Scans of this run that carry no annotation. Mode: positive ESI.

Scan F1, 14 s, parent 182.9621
162.9939, 100.0 / 134.9988, 85.3 / 153.0095, 64.1 / 172.9780, 14.2 / 116.9881, 7.8 / 144.9831, 6.1 / 105.0033, 3.3 / 84.0810, 2.0

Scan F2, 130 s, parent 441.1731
441.1726, 100.0 / 84.0809, 13.4 / 86.0967, 12.9 / 70.0657, 10.8 / 72.0812, 9.8 / 116.0703, 7.1 / 385.4073, 6.5 / 84.0025, 5.7 / 58.0169, 5.3

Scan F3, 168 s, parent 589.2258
589.2260, 100.0 / 70.0655, 16.4 / 86.0965, 12.8 / 581.5226, 7.1 / 238.1830, 7.0 / 180.1040, 7.0 / 72.0814, 6.8 / 404.9815, 6.6 / 59.9312, 5.9

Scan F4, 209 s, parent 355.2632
355.2634, 100.0 / 133.1012, 13.6 / 70.0655, 13.0 / 159.1174, 12.4 / 121.1014, 12.0 / 147.1172, 10.9 / 145.1013, 9.5 / 213.1646, 9.5 / 126.0914, 9.3 / 119.0855, 9.0 / 107.0852, 9.0 / 131.0856, 8.9 / 105.0700, 8.2 / 109.1011, 8.1 / 241.1953, 8.0 / 161.1324, 7.9 / 337.2511, 6.5 / 187.1115, 6.4 / 173.1326, 6.3 / 86.0967, 6.3 / 199.1487, 6.1 / 278.0104, 6.0

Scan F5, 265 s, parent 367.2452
367.2459, 100.0 / 155.0701, 20.5 / 349.1434, 12.2 / 99.0440, 7.8 / 109.0289, 7.6 / 91.8645, 7.5 / 224.0591, 6.9 / 242.0314, 6.6 / 141.0543, 6.2 / 129.9910, 5.7 / 121.8435, 5.6

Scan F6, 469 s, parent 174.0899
174.0903, 100.0 / 133.0636, 30.6 / 92.0371, 10.3 / 168.0359, 3.9

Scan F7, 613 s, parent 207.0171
115.9641, 100.0 / 133.9746, 42.3 / 184.0015, 18.6 / 165.9910, 8.8 / 156.9906, 5.3 / 116.9718, 4.5 / 165.1135, 3.3 / 124.0869, 2.4 / 148.0868, 2.0

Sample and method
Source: Homo sapiens
MS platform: Q Exactive
Study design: Pilot metabolomics of people with rheumatoid arthritis on a diet intervention. Feces, blood plasma and blood serum were sampled before (day -14), at start (day 0) and after (day +14) the diet.
Time: day 0 of diet
Material: feces
Clinical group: rheumatoid arthritis
Treatment: Rox diet
Study: Pilot Data - Human Rheumatoid arthritis
MassIVE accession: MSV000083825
